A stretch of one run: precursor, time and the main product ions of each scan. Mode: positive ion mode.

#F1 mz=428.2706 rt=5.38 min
mz	int [%]
85.034	12.7
107.090	5.5
109.106	4.4
119.089	3.7
121.105	5.7
131.089	4.5
133.105	6.5
135.121	4.5
145.105	6.6
147.122	12.4
149.137	4.2
159.121	10.9
161.136	8.4
185.137	4.0
199.153	5.7
207.141	4.8
211.152	4.6
213.168	7.1
215.182	4.2
227.182	5.4
245.158	5.6
247.173	7.8
254.206	3.8
261.189	6.5
273.186	4.5
287.224	6.3
325.242	3.8
337.255	6.3
353.249	4.0
355.266	100.0
356.270	25.4
373.277	21.5
374.280	5.3
393.213	4.5
411.223	14.9
412.228	3.7

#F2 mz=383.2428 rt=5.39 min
mz	int [%]
72.087	5.8
81.076	2.3
93.075	4.6
95.091	5.6
107.090	3.1
119.089	3.0
133.105	4.1
135.085	4.6
135.121	4.1
145.105	4.2
147.085	3.2
147.122	2.8
151.080	9.2
159.122	4.6
161.099	2.5
163.080	13.9
163.115	2.3
175.116	4.2
247.204	4.0
257.192	4.4
275.204	9.1
292.231	4.9
332.294	2.8
346.277	21.9
347.281	5.1
348.293	5.1
350.308	33.2
351.310	5.8
363.302	11.0
364.300	4.3
365.317	4.7
367.335	17.2
368.329	3.9
381.269	3.6
381.316	3.1
383.243	100.0

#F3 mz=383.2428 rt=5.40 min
mz	int [%]
72.086	9.3
81.076	6.3
95.091	5.0
121.105	8.2
131.090	6.0
135.084	11.0
147.085	8.2
149.101	6.5
149.135	4.6
151.080	16.6
157.107	5.0
159.119	6.3
163.080	19.8
175.115	9.2
185.137	4.9
213.169	4.7
229.198	6.3
247.206	6.9
257.195	6.6
275.204	16.8
276.205	4.9
292.228	10.2
346.276	32.6
347.275	6.9
348.290	11.1
350.309	48.8
351.311	10.4
363.303	28.7
364.306	5.0
365.319	9.3
366.323	6.7
367.332	23.0
381.231	8.9
381.264	8.8
381.315	5.2
383.242	100.0

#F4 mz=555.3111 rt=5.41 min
mz	int [%]
85.033	20.2
105.075	3.7
119.090	5.8
122.031	6.6
130.054	2.9
130.090	12.2
131.075	3.6
133.106	6.5
144.106	13.8
145.108	2.2
147.086	2.5
147.119	3.1
148.101	3.7
157.054	2.2
157.105	2.2
161.139	2.9
164.042	4.6
183.069	6.2
189.168	9.0
203.183	4.1
231.177	3.0
242.141	2.4
243.150	3.6
274.113	8.1
277.092	3.4
333.208	22.4
334.213	4.0
378.269	3.5
394.297	3.8
426.273	4.4
454.302	5.4
455.313	8.8
456.322	2.3
472.312	2.5
553.253	2.5
555.311	100.0

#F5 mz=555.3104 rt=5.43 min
mz	int [%]
85.034	16.3
91.059	5.7
103.081	7.6
119.090	5.0
122.031	5.7
130.054	4.1
130.089	7.2
131.074	34.5
133.105	6.8
144.105	6.1
145.106	3.9
164.042	4.5
183.067	8.6
189.169	7.4
203.183	6.7
231.175	4.3
274.115	5.7
277.090	6.9
333.207	22.3
334.212	8.0
355.264	4.2
378.266	4.1
453.288	3.6
454.300	13.5
455.260	4.1
455.314	40.9
456.317	18.5
457.323	7.0
472.314	4.4
473.324	7.4
511.345	6.5
523.355	5.1
535.236	3.8
553.251	7.7
553.298	9.7
555.310	100.0

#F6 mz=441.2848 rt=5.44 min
mz	int [%]
81.076	4.7
93.076	2.8
107.091	3.9
121.105	3.3
133.106	3.2
135.085	2.9
135.125	4.0
143.088	3.1
145.105	9.1
147.120	3.5
148.008	5.6
149.100	15.7
157.106	3.2
159.120	6.7
161.138	5.4
171.122	2.8
173.137	3.6
175.152	3.0
185.138	3.2
189.131	3.1
189.169	2.8
197.139	3.9
249.182	2.8
268.211	3.5
301.154	4.8
317.182	26.3
318.183	5.2
333.174	3.9
335.192	100.0
336.195	16.8
337.200	4.3
353.201	59.5
354.206	9.0
429.233	3.6
439.274	6.4
441.282	73.8

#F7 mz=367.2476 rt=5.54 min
mz	int [%]
91.056	3.8
93.075	4.0
95.091	6.0
119.090	5.6
133.104	3.9
149.136	3.8
330.280	5.6
334.309	7.7
351.337	5.1
365.231	9.4
365.267	5.6
367.247	100.0

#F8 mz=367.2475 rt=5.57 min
mz	int [%]
72.087	5.8
105.076	5.1
107.089	4.8
119.090	5.7
161.139	3.7
209.118	4.4
283.113	3.7
330.281	4.3
334.317	8.9
335.318	4.2
348.290	3.8
365.231	9.5
365.272	12.3
367.248	100.0

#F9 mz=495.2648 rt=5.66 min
mz	int [%]
85.034	43.7
86.037	3.7
109.105	3.1
123.049	77.1
124.052	4.6
126.025	5.9
137.064	4.7
144.106	13.7
147.049	3.4
149.064	3.5
149.100	8.8
161.137	3.9
163.082	5.0
189.131	4.1
255.175	3.4
305.250	22.7
306.258	3.7
333.246	100.0
334.251	26.4
337.258	3.5
351.257	4.6
355.268	3.1
357.248	3.5
413.246	6.0
431.253	8.0
432.251	3.8
435.276	22.3
436.278	3.9
447.249	3.9
449.259	6.2
450.260	3.2
462.262	3.5
465.259	3.2
467.270	8.5
493.301	3.2
495.266	5.3

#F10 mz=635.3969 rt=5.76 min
mz	int [%]
337.233	0.6
536.236	2.8
537.242	0.6
563.377	18.6
564.380	5.7
565.381	1.2
635.398	100.0

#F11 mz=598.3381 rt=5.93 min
mz	int [%]
95.091	3.4
119.092	3.5
126.025	11.1
133.107	3.8
145.107	6.2
146.064	95.6
147.068	10.8
159.120	3.6
161.137	3.7
162.059	93.4
163.062	10.0
173.138	3.4
190.054	72.7
191.057	8.5
208.064	100.0
209.068	10.6
209.136	6.4
213.167	8.5
214.174	4.0
227.147	10.7
227.181	4.3
241.199	5.6
245.157	11.3
247.173	3.8
319.243	14.6
337.253	32.4
338.260	12.1
352.156	3.8
355.264	90.0
356.269	32.5
373.277	3.8
462.269	58.9
463.272	19.2
464.274	5.5
480.277	6.5
595.353	4.5

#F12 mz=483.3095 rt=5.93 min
mz	int [%]
121.104	2.8
145.105	3.9
149.101	22.2
149.137	3.1
159.120	2.8
161.138	3.3
175.117	4.3
175.151	3.4
189.131	9.5
199.154	3.5
209.118	2.8
253.198	4.6
255.213	3.1
299.140	3.8
317.182	7.3
333.246	4.9
335.191	19.6
336.195	4.7
353.201	11.7
354.203	4.9
409.347	13.2
424.274	3.2
435.252	3.0
445.294	4.4
447.256	3.1
460.214	4.9
461.204	3.5
461.258	3.7
464.287	4.2
465.286	3.1
467.207	8.6
468.210	3.6
478.215	5.3
479.218	2.8
481.290	11.2
483.308	100.0

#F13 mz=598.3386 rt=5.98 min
mz	int [%]
126.027	13.2
145.105	4.3
146.064	37.7
147.066	6.3
147.122	3.6
148.010	3.6
159.124	5.9
161.135	5.0
162.059	100.0
162.117	6.8
163.063	12.3
185.138	5.7
190.054	67.4
191.059	9.6
199.151	5.2
208.064	91.9
209.067	7.8
209.139	3.7
213.170	7.4
227.147	8.1
227.183	7.1
245.156	8.2
255.177	3.7
319.248	12.6
337.255	33.5
338.263	5.9
355.266	81.6
356.269	23.7
357.273	4.0
462.270	69.3
463.275	15.0
464.278	3.5
480.278	6.6
515.307	4.9
595.348	4.3
596.374	3.7

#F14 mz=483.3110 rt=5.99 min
mz	int [%]
95.091	5.0
109.106	3.5
121.107	4.0
131.087	4.4
133.106	5.0
147.121	6.6
149.100	36.9
150.103	5.8
159.119	4.4
161.135	3.5
175.115	5.2
175.153	3.5
177.132	3.5
189.130	13.0
190.132	4.8
203.149	8.2
279.237	4.6
281.238	4.2
299.146	4.7
317.183	15.0
318.189	3.4
333.238	5.8
335.192	53.5
336.195	12.7
343.131	4.1
353.203	43.0
354.206	12.4
355.207	3.6
408.193	3.8
460.207	6.3
465.306	3.5
467.208	18.0
468.212	5.3
478.220	9.1
481.297	22.2
483.312	100.0

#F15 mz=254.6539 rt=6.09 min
mz	int [%]
79.060	44.0
81.075	49.1
91.058	42.3
93.074	79.0
95.090	64.9
97.972	48.1
105.075	56.8
107.090	78.1
109.106	72.5
119.090	53.4
121.105	35.2
130.051	55.8
133.105	34.8
143.058	44.2
144.067	44.6
147.120	54.2
150.068	44.3
163.073	32.1
170.082	92.2
171.088	32.5
175.031	39.5
177.089	53.7
178.097	34.5
184.096	47.0
185.052	33.3
189.047	34.3
193.042	41.1
197.102	38.0
204.113	38.0
207.057	33.0
217.077	48.1
225.135	100.0
231.094	34.6
235.099	29.2
237.082	38.1
239.098	51.2

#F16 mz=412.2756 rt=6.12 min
mz	int [%]
95.091	8.1
105.074	4.7
107.090	7.3
109.105	9.7
119.089	7.4
121.106	11.6
133.104	10.7
135.122	15.4
145.104	5.0
147.121	13.0
149.136	8.9
159.121	8.9
161.136	16.8
163.152	8.4
175.152	8.6
187.153	6.6
189.168	4.9
195.141	7.4
201.168	8.1
203.185	5.0
207.141	5.3
215.182	12.7
221.156	8.9
229.164	4.5
229.199	5.2
235.175	5.0
243.215	6.6
247.172	16.2
249.189	4.7
261.189	8.7
275.203	8.9
339.273	7.9
357.282	100.0
358.284	25.5
395.226	14.0
396.230	4.9

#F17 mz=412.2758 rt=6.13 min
mz	int [%]
81.074	6.0
93.076	6.4
95.090	7.8
105.074	6.2
107.089	10.6
109.107	10.2
119.090	8.9
121.106	10.6
123.121	4.8
133.105	10.8
135.121	18.7
145.107	5.0
147.122	17.2
149.136	17.3
161.137	15.5
163.153	8.3
173.138	5.4
175.151	12.8
177.132	5.6
189.167	7.3
195.142	7.3
201.169	6.8
207.141	5.3
211.152	5.4
215.183	16.3
221.156	9.1
247.172	15.3
261.188	12.5
275.203	7.2
321.260	5.4
339.270	6.8
355.267	4.7
357.281	100.0
358.286	23.7
395.227	14.3
396.235	7.5

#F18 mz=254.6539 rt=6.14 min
mz	int [%]
79.059	42.0
81.076	60.6
91.059	47.3
93.075	67.1
95.090	79.4
97.973	34.9
105.075	55.1
107.090	84.7
109.106	37.1
119.091	50.2
121.104	42.0
130.050	55.5
133.107	35.1
136.051	32.9
137.059	36.9
143.060	37.3
145.105	37.3
147.120	51.1
150.066	42.9
163.075	38.8
170.082	71.6
171.038	36.6
171.088	38.7
177.090	53.3
178.097	52.0
184.098	44.0
185.054	38.8
189.047	39.4
198.112	35.4
199.070	43.0
203.062	53.9
207.125	33.1
217.078	51.8
225.136	100.0
231.095	40.9
239.099	44.6

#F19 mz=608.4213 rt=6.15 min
mz	int [%]
135.119	2.9
147.121	2.4
161.136	3.0
175.150	2.1
189.167	2.2
195.142	3.6
215.183	4.6
221.157	3.0
235.176	2.0
243.213	2.2
247.174	3.9
249.187	2.3
261.188	3.0
275.203	3.9
321.259	2.5
339.270	4.0
355.268	2.0
357.281	100.0
358.285	31.4
359.287	4.1
402.262	3.6
403.272	2.5
411.270	4.4
412.275	3.0
413.239	4.4
429.235	4.5
431.248	17.7
432.253	4.7
447.243	18.2
448.246	4.8
449.259	43.7
450.265	13.6
465.255	5.7
467.270	15.7
468.272	4.6

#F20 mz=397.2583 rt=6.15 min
mz	int [%]
79.061	3.1
81.075	4.0
85.034	5.4
93.074	4.6
95.092	6.1
105.075	2.6
107.091	8.4
109.107	4.5
119.089	6.5
121.104	4.8
133.105	5.0
135.121	6.2
145.104	4.0
147.121	10.7
149.137	12.3
151.081	4.0
153.098	3.5
159.121	7.5
161.137	10.6
173.137	5.1
175.153	6.4
181.129	3.0
187.152	4.1
189.168	4.3
195.143	5.6
201.168	7.7
235.171	3.7
247.175	7.3
263.202	3.8
301.217	2.9
321.262	3.7
339.271	3.6
357.283	28.1
358.284	7.8
395.241	4.8
397.259	100.0

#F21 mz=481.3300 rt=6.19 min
mz	int [%]
109.107	2.3
123.085	1.2
135.121	2.0
147.120	1.6
149.100	5.4
149.132	1.5
159.120	1.3
161.136	2.3
189.133	1.8
191.107	1.8
306.281	43.1
307.286	13.3
308.288	2.2
313.217	3.5
317.180	1.2
333.239	1.3
335.187	4.0
341.211	3.2
353.203	2.6
357.286	1.7
397.273	8.3
398.270	2.1
414.236	1.9
431.246	1.9
432.250	3.5
435.249	1.3
437.264	9.9
438.270	2.3
449.258	2.5
450.263	3.3
451.270	1.1
463.331	1.7
468.273	1.4
479.240	1.4
479.289	1.1
481.331	100.0

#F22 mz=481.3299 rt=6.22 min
mz	int [%]
95.091	1.3
107.091	1.0
109.107	1.8
147.120	1.0
149.101	5.9
149.137	1.2
150.103	1.0
151.078	1.1
161.137	1.4
184.077	2.4
189.130	2.5
191.108	1.3
201.171	1.1
306.223	1.3
306.281	33.0
307.285	11.0
308.289	1.2
313.216	1.7
317.179	0.9
333.240	1.3
335.193	4.0
341.211	2.1
353.203	2.1
397.271	7.6
398.274	1.9
413.241	1.2
414.242	1.9
432.252	2.1
433.249	1.0
437.265	6.3
438.270	1.0
450.261	2.7
451.260	1.2
464.297	1.4
479.306	2.0
481.330	100.0

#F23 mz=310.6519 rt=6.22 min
mz	int [%]
91.060	7.5
93.074	8.6
95.090	9.2
105.075	14.5
107.090	11.4
117.075	5.1
119.090	6.2
121.104	4.9
133.104	7.2
143.091	4.6
145.106	10.6
147.122	8.2
157.105	6.6
159.120	8.6
184.012	4.9
185.138	4.9
186.028	17.5
199.152	11.0
202.021	24.7
204.036	13.1
220.032	27.1
222.046	17.1
227.183	8.3
230.016	24.0
238.041	33.4
239.044	6.0
240.057	19.1
241.061	4.8
247.175	4.6
248.026	60.3
249.029	6.8
254.206	5.2
266.037	100.0
267.040	12.3
284.047	10.1
293.216	4.6

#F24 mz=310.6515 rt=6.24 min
mz	int [%]
81.076	5.8
91.057	5.0
105.075	8.9
107.091	8.0
109.105	4.2
119.089	11.5
131.091	6.0
133.106	5.1
145.105	16.1
147.122	12.2
157.104	9.7
159.121	11.1
161.139	4.9
171.119	4.4
173.138	5.1
184.011	10.7
185.135	7.6
186.027	14.6
199.155	7.7
202.022	20.9
204.038	15.7
213.168	6.0
220.032	36.4
222.049	33.1
227.182	5.8
230.015	20.3
231.016	4.9
238.042	42.5
239.044	6.8
239.184	11.5
240.058	26.9
248.026	60.3
249.028	8.0
266.037	100.0
267.039	14.7
284.045	9.4

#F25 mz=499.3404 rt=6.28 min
mz	int [%]
107.091	1.1
195.007	2.2
199.154	1.1
275.204	1.8
333.243	5.2
334.245	1.5
355.226	1.3
433.283	1.3
461.294	3.6
461.796	3.6
479.311	2.9
480.312	1.1
497.323	53.3
497.806	6.4
499.340	100.0

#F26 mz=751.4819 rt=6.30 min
mz	int [%]
131.075	0.6
679.461	6.9
680.463	2.8
681.467	0.6
751.482	100.0

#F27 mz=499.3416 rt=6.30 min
mz	int [%]
195.008	3.4
275.204	3.2
333.244	7.0
367.216	2.8
433.282	1.9
461.292	28.5
461.792	10.3
462.296	2.2
462.802	2.1
479.315	4.9
480.312	2.4
496.321	4.2
497.312	90.6
497.806	30.9
499.340	100.0

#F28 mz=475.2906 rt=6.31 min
mz	int [%]
107.090	7.2
109.104	6.8
119.091	7.9
121.103	6.8
131.074	6.2
133.105	7.3
135.087	5.3
135.123	6.8
145.104	6.0
149.100	33.2
149.137	5.6
159.121	9.1
165.092	5.6
184.076	6.5
187.149	4.5
189.129	9.8
191.185	5.5
201.099	10.0
205.123	5.9
230.119	8.0
252.151	4.2
259.143	5.0
280.153	5.2
306.283	54.5
307.282	6.7
413.236	12.7
431.247	29.5
432.245	6.3
439.278	30.9
439.777	18.0
449.258	33.5
450.265	10.7
467.270	9.9
468.277	4.7
473.321	20.3
475.291	100.0

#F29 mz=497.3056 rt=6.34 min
mz	int [%]
81.074	2.7
109.108	3.4
123.121	3.1
131.076	3.7
133.104	4.0
147.123	2.6
149.136	3.7
159.122	4.1
165.094	5.4
173.134	2.7
184.076	10.4
195.007	2.6
201.100	6.8
230.119	3.3
333.243	7.9
335.195	3.6
349.207	4.6
353.196	4.5
367.221	12.4
385.222	3.6
386.232	3.3
397.268	3.0
431.256	4.0
449.258	5.1
461.291	19.4
461.794	9.3
462.291	4.9
478.304	2.6
479.314	6.9
481.286	3.3
481.335	4.5
495.307	31.2
497.307	100.0

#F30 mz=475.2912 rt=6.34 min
mz	int [%]
81.075	6.9
93.075	8.5
95.092	7.6
109.104	9.9
119.090	7.0
121.104	7.3
123.120	8.6
131.077	12.9
135.121	7.0
147.121	14.2
149.099	16.0
159.121	9.8
161.137	8.5
181.085	8.2
184.078	8.0
189.128	7.9
201.105	8.5
201.166	6.2
203.067	7.2
229.126	7.5
259.137	6.6
306.281	58.0
307.285	7.2
337.215	7.5
337.275	20.1
413.238	14.3
431.249	21.4
432.247	9.8
439.277	23.3
449.258	54.9
450.259	12.5
467.265	24.9
468.269	8.1
473.278	8.3
473.318	18.2
475.289	100.0

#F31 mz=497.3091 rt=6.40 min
mz	int [%]
86.102	6.5
95.090	6.4
104.109	7.4
109.106	7.0
119.091	7.3
126.027	7.8
131.077	8.4
147.087	6.7
159.126	6.0
161.135	13.8
165.091	7.8
173.132	6.5
179.074	14.1
184.077	24.0
195.004	8.0
275.206	7.1
317.185	8.8
335.192	11.7
337.204	12.2
353.199	9.9
355.221	6.6
357.282	6.1
367.217	20.6
368.222	7.9
385.226	7.8
449.258	19.3
461.293	21.9
461.797	14.0
467.277	7.1
479.308	7.4
481.322	13.2
494.302	6.2
495.197	6.4
495.310	100.0

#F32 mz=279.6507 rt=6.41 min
mz	int [%]
81.076	9.0
86.101	22.4
93.075	8.9
95.089	10.4
98.989	7.5
104.112	48.6
109.106	7.4
112.996	25.5
118.926	11.1
121.106	11.1
125.005	35.6
131.006	24.8
133.106	7.1
135.121	8.1
136.936	27.0
139.035	7.1
149.015	16.4
154.945	28.8
162.951	16.8
163.021	7.4
166.068	7.3
167.033	6.3
172.955	17.9
180.962	36.8
181.032	6.2
184.077	100.0
185.053	6.6
185.078	6.9
190.967	18.8
192.960	6.3
198.971	33.2
210.972	11.5
216.981	23.5
217.990	6.7
225.135	16.6
228.982	26.8

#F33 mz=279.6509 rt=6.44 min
mz	int [%]
81.076	9.9
83.091	8.8
86.102	13.5
93.075	9.6
95.091	15.7
104.112	80.3
105.075	14.3
107.088	9.4
109.106	10.7
112.996	31.1
118.925	10.9
121.103	9.2
125.004	19.0
131.005	25.9
136.937	40.3
149.018	19.4
154.945	29.8
161.137	12.8
162.951	16.0
163.022	11.3
167.027	10.6
170.082	14.4
172.957	17.7
180.961	23.7
184.077	100.0
192.122	7.9
192.961	7.9
198.971	38.7
210.972	9.4
216.983	34.0
217.991	10.0
225.138	13.1
228.983	11.7
235.003	11.9
253.113	9.7
271.123	9.0

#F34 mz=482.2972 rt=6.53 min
mz	int [%]
131.074	8.6
133.106	4.3
147.119	6.1
149.099	21.3
190.132	5.3
194.112	9.0
201.102	16.9
201.163	4.2
223.128	4.6
230.119	7.2
308.298	62.4
309.302	15.2
397.271	8.5
437.267	6.7
446.286	37.3
446.787	18.0
447.296	11.9
463.285	7.2
465.310	5.5
479.276	10.2
480.273	5.0
480.307	4.5
482.300	100.0

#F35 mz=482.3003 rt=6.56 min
mz	int [%]
123.121	3.5
125.100	4.1
131.074	6.6
149.101	11.1
161.133	3.6
174.093	4.6
181.084	5.4
182.088	3.3
189.133	6.9
201.102	5.6
230.120	4.1
259.141	5.4
308.296	58.2
309.300	11.1
353.209	3.6
446.289	29.9
446.791	21.3
447.296	6.4
461.265	3.2
463.302	3.3
479.267	6.9
482.298	100.0

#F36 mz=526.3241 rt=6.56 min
mz	int [%]
117.096	2.3
131.073	7.1
149.134	1.8
165.097	4.7
181.086	2.4
201.103	3.9
223.128	2.1
234.111	1.7
259.145	2.5
288.160	1.8
461.295	1.8
490.313	31.5
490.816	17.4
491.318	8.9
523.327	2.4
523.364	2.0
524.266	2.1
526.324	100.0

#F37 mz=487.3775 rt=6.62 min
mz	int [%]
85.034	2.0
95.091	3.7
107.086	2.1
109.106	2.5
137.102	3.3
147.120	2.7
159.121	3.0
275.202	2.1
313.278	2.2
325.124	2.7
419.181	3.0
428.854	2.1
437.196	2.1
484.316	13.3
485.325	5.6
487.377	100.0

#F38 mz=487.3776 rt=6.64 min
mz	int [%]
107.091	3.1
119.092	2.8
147.121	4.1
149.101	2.9
313.277	2.8
340.161	2.6
441.339	3.4
484.322	17.8
484.352	27.7
485.330	13.6
487.375	100.0

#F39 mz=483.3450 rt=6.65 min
mz	int [%]
89.064	0.8
107.089	0.9
133.104	0.7
149.098	0.9
149.137	1.3
159.118	0.7
161.138	0.8
175.149	0.7
241.160	0.8
250.160	0.7
308.296	4.6
309.301	1.4
335.190	1.0
446.784	0.8
463.283	0.8
481.328	24.8
483.345	100.0

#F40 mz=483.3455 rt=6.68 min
mz	int [%]
109.104	0.9
126.024	1.0
135.121	0.9
149.100	1.0
149.136	0.9
151.080	0.7
161.137	0.7
163.116	0.8
232.148	1.0
308.297	2.5
309.300	1.3
332.227	0.8
464.288	0.6
481.330	15.7
483.345	100.0

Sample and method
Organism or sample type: Mus musculus
Acquired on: impact
Study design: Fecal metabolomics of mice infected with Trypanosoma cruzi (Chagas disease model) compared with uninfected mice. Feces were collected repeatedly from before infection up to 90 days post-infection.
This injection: method: LC-MS C18 positive ESI, maXis Impact; treatment: uninfected control; health: healthy; material: feces; latitude and longitude as deposited: 32.84 N, 117.26 W; extract: 50% methanol; infection phase: post; time: day 14 post-infection
MassIVE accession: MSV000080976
